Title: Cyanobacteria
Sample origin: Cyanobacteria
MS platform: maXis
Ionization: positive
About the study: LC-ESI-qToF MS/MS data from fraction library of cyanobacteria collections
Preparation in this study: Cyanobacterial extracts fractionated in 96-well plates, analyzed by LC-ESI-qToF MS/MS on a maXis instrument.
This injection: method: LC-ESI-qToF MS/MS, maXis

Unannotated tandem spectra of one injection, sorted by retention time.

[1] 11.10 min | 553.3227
110.1368:4% 136.1451:5% 153.0880:6% 197.0474:3% 199.1429:3% 386.2399:3% 441.3311:15% 442.3266:4% 443.3226:4% 465.6833:3% 482.3930:4% 497.4022:100% 498.4084:38% 499.4131:13% 515.5112:3% 550.7686:8% 551.4907:25% 551.7703:8%

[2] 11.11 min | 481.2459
175.0765:8% 193.1026:4% 227.0084:9% 291.2538:4% 386.6978:4% 438.3036:5% 439.4295:3% 439.5213:4% 439.8969:3% 440.7448:5% 441.4435:100% 442.4438:17% 443.4455:6% 448.3827:5% 460.4622:3% 479.3648:6% 479.4009:4% 479.4949:5%

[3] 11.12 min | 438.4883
122.1334:56% 172.2023:54% 175.1193:100% 187.1579:49% 199.0879:49% 212.2499:45% 249.3041:42% 263.2158:44% 278.0691:50% 301.1136:69% 305.3182:45% 369.2612:57% 375.3684:50% 435.5029:57%

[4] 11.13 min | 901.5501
181.2226:13% 227.0610:15% 283.2817:12% 363.1106:16% 456.5387:13% 494.8053:23% 495.8044:13% 561.5239:23% 563.5496:25% 564.5359:20% 601.5844:12% 607.7423:13% 622.5841:46% 623.5962:100% 624.5966:32% 625.5767:35% 885.9799:21% 898.1096:14%

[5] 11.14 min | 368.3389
135.1710:64% 180.8085:71% 206.7612:60% 227.0439:99% 235.0668:73% 245.1651:86% 252.9845:66% 278.7044:64% 319.7632:78% 322.0061:82% 323.3931:64% 329.3812:64% 358.3700:74% 364.3214:64% 365.2918:66% 365.3455:63% 366.3177:100% 366.3706:62%

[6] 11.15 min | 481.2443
137.1173:27% 155.1379:33% 199.1698:27% 207.2366:34% 210.2074:32% 258.0465:30% 312.1068:32% 413.4416:34% 416.3593:31% 435.3859:25% 438.4233:25% 441.4826:100% 441.5306:46% 442.4940:57% 451.2278:31% 464.6799:27% 478.5189:30% 479.4768:25%

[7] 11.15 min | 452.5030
169.1738:80% 172.1565:57% 183.1754:61% 184.9660:84% 187.1141:64% 189.2150:54% 199.1755:61% 217.0121:61% 262.3266:63% 315.3116:60% 345.3578:60% 409.3742:53% 416.4446:70% 419.9414:100% 450.2938:54% 450.5032:60% 450.5362:70% 450.7036:59%

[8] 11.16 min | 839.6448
159.0353:13% 191.2384:12% 217.0121:12% 227.0466:100% 228.0547:13% 229.0568:12% 259.2759:12% 291.3162:29% 319.3611:14% 431.0994:23% 486.4922:14% 518.4091:11% 522.0867:13% 567.1337:22% 703.1568:26% 771.8065:33% 772.8154:15% 837.9839:12%

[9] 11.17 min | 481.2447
155.1371:17% 167.1456:19% 185.2066:17% 213.0955:20% 217.2006:16% 257.2168:16% 265.1173:22% 357.3132:16% 434.5324:17% 441.3934:17% 441.4853:100% 442.1298:21% 442.4846:28% 442.5156:15% 447.9964:18% 478.4360:16% 479.4587:26% 479.5569:15%

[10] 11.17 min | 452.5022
154.1125:70% 175.0870:69% 187.1214:49% 225.1908:66% 228.1247:54% 282.2492:56% 286.1789:76% 317.3237:63% 320.0529:59% 375.3596:59% 381.4584:61% 385.3422:55% 385.4381:51% 393.3925:51% 403.4687:62% 413.4390:100% 414.4460:52% 450.5336:70%

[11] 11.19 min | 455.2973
116.1333:8% 156.1491:9% 172.1484:8% 184.9839:8% 187.1301:8% 252.3131:12% 284.9611:8% 315.3077:9% 385.3692:9% 397.4777:9% 414.4800:8% 419.4586:9% 452.4391:8% 452.7468:75% 453.4437:29% 453.4836:13% 453.5292:15% 453.7491:100%

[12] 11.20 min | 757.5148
139.1818:21% 159.0432:21% 227.0638:41% 249.2867:23% 251.0909:21% 276.2679:25% 277.2405:23% 336.3278:22% 343.3184:23% 372.3568:21% 413.4180:20% 447.4929:22% 665.2709:21% 713.8943:21% 754.1620:30% 754.8798:28% 755.8268:100% 755.9720:30%

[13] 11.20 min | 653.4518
166.2141:49% 187.2080:53% 203.2508:53% 227.0637:56% 235.2277:54% 295.3503:49% 367.4066:73% 369.4271:71% 399.4106:100% 400.4195:60% 402.1426:49% 447.3960:60% 448.1346:69% 588.7574:74% 651.5737:69% 651.7532:57% 651.8111:74% 651.8737:69%

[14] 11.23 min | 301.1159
125.1592:46% 128.8586:100% 177.1774:61% 184.9821:62% 185.9805:59% 219.2789:66% 233.1169:47% 243.2374:57% 283.3190:61% 297.2467:61% 299.2534:51% 299.2951:66% 299.3302:46%

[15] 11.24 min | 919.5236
469.5581:44% 474.4314:26% 475.4450:37% 506.4825:26% 519.4471:28% 522.8527:27% 534.4769:64% 539.5051:44% 591.5472:51% 620.5624:46% 645.5800:31% 649.5861:28% 832.9580:33% 833.9619:26% 859.9553:35% 901.9894:42% 916.0551:29% 917.9915:100%

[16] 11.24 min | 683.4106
133.1432:38% 159.1562:38% 167.8687:42% 204.2112:35% 333.3654:35% 385.4091:40% 390.4197:40% 414.3965:34% 419.3509:35% 532.6094:35% 596.7022:38% 613.6328:42% 615.7935:100% 616.7933:47% 617.9036:40% 680.8683:38% 681.7258:44% 681.8473:74%

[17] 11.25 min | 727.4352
200.1748:27% 203.0948:27% 243.2170:28% 245.2391:31% 279.2499:27% 281.2961:41% 293.2903:30% 301.2943:49% 321.0225:38% 322.0755:26% 383.3991:43% 417.1566:27% 685.7655:43% 686.7732:35% 723.8400:37% 723.9694:32% 724.8536:26% 725.8622:100%

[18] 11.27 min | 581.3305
174.0940:6% 231.2925:6% 237.2694:6% 249.3106:6% 267.2866:7% 436.9113:6% 492.7854:7% 514.6542:8% 541.7471:6% 545.6352:100% 546.6393:43% 547.6381:27% 548.6361:8% 561.6270:7% 578.6542:6% 579.6260:15% 579.6722:9% 579.8213:6%

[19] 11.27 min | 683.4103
225.1548:43% 240.0906:48% 331.3355:64% 371.2870:44% 400.4169:42% 401.4253:84% 404.3501:42% 429.4620:63% 467.8698:43% 494.5172:45% 536.8469:43% 575.6251:44% 615.7928:94% 679.7744:68% 679.8348:67% 680.8238:57% 681.7932:100% 681.8401:45%

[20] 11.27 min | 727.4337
169.1678:53% 182.0387:54% 190.1167:53% 257.2367:48% 283.3353:48% 301.3138:50% 305.2798:46% 401.4453:55% 457.0523:51% 512.5809:46% 519.4632:46% 685.7637:47% 686.7250:49% 686.7674:74% 707.2012:54% 723.8307:54% 725.7997:95% 725.8508:100%

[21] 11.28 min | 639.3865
140.1557:42% 154.0959:41% 159.0401:38% 198.0700:41% 227.0735:40% 259.2585:41% 379.3624:39% 383.4333:96% 385.4320:54% 394.4009:39% 403.8619:47% 525.2686:40% 569.6010:100% 570.5861:52% 616.9910:44% 637.6757:40% 637.7754:58% 637.8105:81%

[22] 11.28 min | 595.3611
138.1293:11% 159.0476:11% 169.1704:11% 184.9792:11% 191.0538:10% 326.2640:10% 339.3502:16% 369.4022:12% 459.5027:10% 469.4600:12% 471.5369:11% 488.8408:10% 520.8343:10% 523.5546:10% 525.5389:17% 592.7148:17% 593.6395:10% 593.7415:100%

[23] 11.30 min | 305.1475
92.1012:33% 175.8840:34% 189.9267:31% 191.2045:32% 242.2135:29% 252.2951:37% 303.2523:100% 303.3058:51% 303.3156:69% 303.3741:26%

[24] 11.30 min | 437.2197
173.1622:27% 179.1836:29% 225.2855:26% 304.3057:30% 326.4032:29% 371.3317:35% 372.3451:26% 377.4443:31% 397.4375:29% 434.4944:100% 435.4388:56% 435.5093:55%

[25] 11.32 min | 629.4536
93.0148:75% 165.1678:61% 173.0393:72% 203.2041:66% 219.2052:65% 277.3121:62% 291.2568:66% 317.3538:68% 343.3947:100% 345.4135:65% 471.3758:73% 511.4625:62% 527.4777:69% 563.6464:75% 596.6790:63% 626.7224:63% 627.7621:87% 627.8268:90%

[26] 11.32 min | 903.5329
227.0631:29% 295.0822:20% 455.5385:88% 531.4860:19% 559.4928:19% 560.5029:33% 561.5157:36% 563.5394:29% 564.5380:20% 577.5261:24% 622.5769:79% 623.5793:100% 624.5873:66% 825.9113:22% 826.9330:25% 885.9741:32% 886.9852:37% 902.0148:87%

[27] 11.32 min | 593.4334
127.1227:64% 131.1674:49% 157.1799:46% 173.1650:55% 213.2543:45% 227.0550:51% 228.2353:46% 254.1897:49% 311.3504:46% 317.3753:46% 352.7252:46% 455.4737:54% 455.5259:73% 507.4502:45% 509.5125:62% 525.0711:53% 525.5429:100% 591.6440:77%

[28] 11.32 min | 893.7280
159.0372:61% 165.1713:100% 201.0476:32% 204.2526:39% 227.0611:46% 275.3333:32% 291.3655:36% 325.2142:34% 395.3849:39% 435.3969:35% 441.5074:55% 442.5116:44% 474.5578:35% 507.6206:44% 557.5092:36% 564.4596:44% 889.9940:49% 890.0419:41%

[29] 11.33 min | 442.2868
44.9991:55% 157.1225:62% 159.0372:62% 174.1673:61% 179.1544:56% 185.2023:52% 226.2279:48% 239.2456:45% 275.2574:70% 277.3121:58% 305.2303:45% 357.3161:45% 372.3393:64% 397.2951:53% 439.4062:53% 439.4563:57% 439.7198:100% 440.7202:87%

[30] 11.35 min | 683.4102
165.1754:37% 185.2266:38% 267.1244:37% 295.3408:37% 347.3914:35% 363.1076:68% 386.3449:41% 429.4743:59% 471.5571:45% 571.8375:37% 613.6421:52% 613.7892:47% 615.6351:45% 615.7921:45% 679.7907:68% 680.8007:46% 681.7917:100% 681.8547:48%

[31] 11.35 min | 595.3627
95.0047:32% 165.1703:26% 200.2241:27% 227.0644:69% 244.2564:26% 316.2836:24% 341.3592:26% 375.4399:24% 521.5689:28% 525.5441:66% 531.5909:25% 539.8566:36% 547.5338:26% 550.8787:28% 556.5465:24% 593.6030:34% 593.6512:35% 593.7357:100%

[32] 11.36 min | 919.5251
227.0615:11% 494.7933:11% 503.4877:21% 531.4911:28% 559.5072:23% 591.5449:100% 592.5469:38% 593.5477:13% 659.6021:27% 660.6036:12% 677.6211:45% 678.6270:29% 679.6293:13% 815.9413:11% 832.9557:22% 901.9877:10% 902.9904:11% 917.0217:11%

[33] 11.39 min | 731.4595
163.1521:35% 227.0627:48% 291.2400:67% 292.2442:31% 295.0844:15% 361.3157:14% 362.3136:24% 363.1015:15% 393.3559:100% 394.3620:46% 431.1160:21% 698.8156:14% 727.8074:28% 728.8137:25% 729.8109:29% 729.8327:18% 729.8526:18% 729.8698:15%

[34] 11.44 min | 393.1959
150.0987:57% 157.0678:43% 159.0390:86% 167.1463:52% 175.1170:44% 195.1557:48% 204.1788:57% 227.0538:100% 241.1988:57% 257.2746:49% 360.3632:47% 390.4412:47% 391.2951:56% 391.3423:46% 391.3952:86% 391.4606:47%

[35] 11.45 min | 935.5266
227.0588:60% 473.4790:37% 487.4423:31% 494.8045:64% 501.4684:32% 522.8524:58% 533.5005:30% 537.4843:42% 549.5173:29% 575.5377:31% 578.5633:32% 636.5984:59% 637.6086:29% 659.6070:46% 659.6740:55% 683.6868:45% 777.9191:35% 934.0247:100%

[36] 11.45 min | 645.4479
149.1688:49% 161.1404:59% 173.1562:48% 175.1670:54% 191.1729:48% 234.2655:52% 281.3380:53% 283.3449:52% 285.2009:49% 343.3892:60% 443.5346:53% 447.0085:55% 501.4327:58% 611.7233:51% 627.7564:60% 642.7203:58% 643.7391:100% 643.7936:65%

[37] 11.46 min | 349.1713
108.0147:55% 284.1059:39% 285.0899:44% 305.2931:33% 321.1205:40% 346.3427:44% 346.4168:36% 347.2939:40% 347.3378:36% 347.4263:100% 349.1677:33%

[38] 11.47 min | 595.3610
127.0991:25% 139.1439:27% 165.2088:28% 191.0561:28% 198.2406:34% 199.1891:30% 315.3429:30% 316.2308:28% 325.3435:28% 361.3879:28% 491.7710:28% 525.5468:100% 553.7048:29% 563.6278:26% 575.7805:52% 592.8149:34% 593.6725:48% 593.7282:48%

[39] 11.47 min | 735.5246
122.1537:40% 205.1812:40% 227.0655:76% 261.2876:41% 292.2497:40% 333.3234:47% 339.3397:44% 349.3537:42% 363.1004:51% 380.3859:42% 392.3746:39% 409.4029:43% 431.1199:89% 448.1285:46% 491.5721:41% 663.7800:62% 731.8445:59% 733.8947:100%

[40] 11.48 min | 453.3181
187.1272:100% 188.1287:6% 189.1320:5% 235.2107:5% 297.3181:5% 314.8798:7% 315.1271:5% 315.2685:6% 321.0210:6% 361.3650:6% 363.4037:6% 406.9671:6% 413.4690:15% 434.1019:6% 450.4102:6% 450.4865:5% 451.4365:9% 451.4739:7%

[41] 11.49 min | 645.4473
211.0652:34% 227.0579:52% 235.2760:40% 250.3104:42% 275.2838:35% 291.3315:36% 302.3679:44% 421.4881:40% 519.6161:37% 520.5922:33% 559.6672:34% 629.7821:42% 630.7870:41% 642.7189:80% 642.7861:74% 643.6696:58% 643.7376:100% 643.7901:46%

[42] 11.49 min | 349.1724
130.0504:86% 152.9314:82% 279.2563:76% 282.0660:100% 289.3032:76% 347.3042:71% 347.3546:86%

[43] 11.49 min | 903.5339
227.0610:44% 460.4442:33% 461.4520:33% 492.5005:35% 519.4847:59% 520.5001:57% 521.5002:37% 548.5373:35% 549.5443:23% 575.5539:28% 606.5759:43% 622.5839:35% 623.5889:100% 624.5969:32% 626.5494:25% 885.9812:35% 886.9910:27% 902.0267:46%

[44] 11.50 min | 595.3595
169.1311:34% 199.1862:34% 227.0588:77% 229.2228:35% 270.1817:38% 295.9843:31% 324.9880:31% 363.1002:50% 493.5247:32% 509.5264:44% 524.9205:30% 525.5412:100% 526.5391:50% 531.6606:77% 578.7225:31% 593.5369:47% 593.5981:48% 593.7034:41%

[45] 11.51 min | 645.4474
122.1530:47% 235.2434:100% 247.2520:49% 250.3137:47% 319.3926:41% 517.6250:41% 557.5222:39% 559.6657:76% 560.6693:54% 629.7787:72% 630.7841:86% 631.7825:49% 641.7784:61% 642.7240:77% 642.7839:88% 643.6696:87% 643.7397:72% 643.7930:95%

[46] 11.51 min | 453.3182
100.0847:16% 147.1431:15% 187.1267:100% 188.1291:11% 189.1020:13% 209.1839:16% 244.1726:15% 251.2436:12% 313.0106:14% 353.2788:13% 380.7975:16% 385.4262:13% 413.4017:15% 413.4584:14% 415.4806:17% 421.6506:22% 451.4472:27% 451.4848:14%

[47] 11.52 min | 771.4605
91.0194:36% 159.0407:39% 201.1888:33% 217.2174:32% 227.0640:100% 241.2419:33% 263.2494:34% 310.3642:34% 363.1019:46% 431.1204:77% 499.1449:72% 567.1645:94% 568.1719:34% 635.1832:34% 701.7295:41% 749.8782:38% 767.9395:48% 769.8555:38%

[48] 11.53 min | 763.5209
99.1269:14% 147.1086:14% 227.0636:20% 287.2580:13% 301.3023:13% 318.3342:100% 400.4392:17% 431.1146:19% 489.1866:14% 494.8059:14% 557.1238:14% 697.8409:15% 745.8925:16% 760.8224:14% 760.9641:20% 761.2432:15% 761.8610:22% 761.9620:31%

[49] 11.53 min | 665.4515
137.1665:48% 204.2119:61% 207.1960:44% 211.2501:41% 227.0589:57% 248.2578:41% 301.3680:44% 310.1323:44% 327.3459:38% 341.3329:61% 351.4137:53% 357.3404:38% 363.0937:58% 383.4008:50% 431.1152:58% 463.3707:41% 464.4254:42% 663.7805:100%

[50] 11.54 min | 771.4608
121.1282:11% 146.1930:14% 159.0418:14% 227.0620:100% 266.0880:14% 275.2669:11% 317.3002:15% 335.3028:11% 431.1225:15% 441.4442:12% 472.5039:12% 494.7972:11% 496.8331:11% 499.1376:19% 613.7492:11% 768.8951:14% 769.8632:14% 769.9191:19%

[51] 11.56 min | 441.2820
57.9369:31% 122.1581:40% 124.1041:28% 129.1191:41% 139.1391:39% 153.1654:28% 172.2024:32% 187.1988:28% 191.8741:39% 259.0591:32% 275.2541:29% 287.1741:30% 376.4437:35% 398.4228:30% 424.4470:34% 438.4400:64% 438.7097:100% 439.4574:31%

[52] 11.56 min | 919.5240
227.0616:24% 476.4506:19% 515.4798:21% 529.4783:42% 531.4933:33% 559.4949:24% 589.5267:60% 590.5411:29% 591.5441:100% 592.5454:25% 609.5756:22% 641.5656:19% 659.6037:23% 675.6112:25% 677.6230:64% 678.6301:25% 916.0460:22% 917.9812:47%

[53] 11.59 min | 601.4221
51.0128:28% 159.0439:30% 193.2141:27% 227.0562:100% 261.2654:43% 277.1104:27% 279.3217:27% 327.3578:31% 337.3884:30% 375.4369:29% 433.1741:28% 442.7933:29% 535.2241:31% 537.4554:28% 537.4969:28% 599.1858:47% 599.6214:64% 599.8077:30%

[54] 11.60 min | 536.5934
122.1539:41% 199.1921:60% 210.2306:45% 227.0630:65% 261.2493:53% 266.0935:69% 281.2814:50% 283.0101:41% 304.3065:47% 337.3043:43% 459.1632:62% 464.7615:50% 467.4863:42% 471.1821:41% 493.7998:40% 533.8360:82% 534.6409:41% 534.8415:100%

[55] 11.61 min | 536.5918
159.0426:50% 197.1718:45% 227.0610:76% 239.2585:44% 247.2560:43% 266.0866:56% 272.2444:44% 413.4633:39% 440.4312:45% 471.5282:39% 472.0428:45% 473.0424:50% 475.4657:40% 533.1184:56% 533.6690:39% 533.8359:100% 534.0922:40% 535.0894:48%

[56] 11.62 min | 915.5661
217.2063:24% 494.8060:47% 495.8042:36% 522.8507:23% 529.4791:56% 531.4934:27% 577.5627:31% 589.5280:100% 590.5377:40% 591.5484:81% 592.5461:45% 609.5551:22% 621.5399:41% 637.6122:30% 639.5574:22% 659.5905:28% 677.6174:41% 847.9262:24%

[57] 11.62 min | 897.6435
266.0915:47% 460.4478:50% 492.4901:55% 519.4921:58% 520.4987:100% 548.5416:22% 557.5148:28% 575.5468:27% 589.5297:28% 593.5623:35% 606.5774:34% 623.5863:28% 635.5925:29% 723.8783:28% 810.9788:30% 841.9379:26% 895.0752:28% 896.0932:32%

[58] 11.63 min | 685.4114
147.1166:9% 191.1856:9% 203.1305:11% 251.2307:9% 267.1313:9% 275.2477:8% 340.3380:10% 358.3519:8% 371.2800:14% 426.4346:8% 603.5945:8% 614.7800:15% 631.6178:9% 681.7917:10% 681.8460:12% 682.8080:16% 683.6257:9% 683.7659:100%

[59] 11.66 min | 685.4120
371.2910:11% 621.7551:8% 664.7780:18% 665.7822:10% 666.7791:12% 681.8437:14% 683.7640:100%

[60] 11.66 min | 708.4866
375.3367:12% 383.3289:5% 439.4160:27% 440.4232:7% 495.5069:100% 496.5103:39% 497.5126:9% 551.5945:54% 552.5974:14% 553.6066:9% 607.6830:21% 663.7736:74% 664.7756:22% 665.7827:10% 704.8522:5% 705.8082:6% 705.8427:10% 706.8874:5%
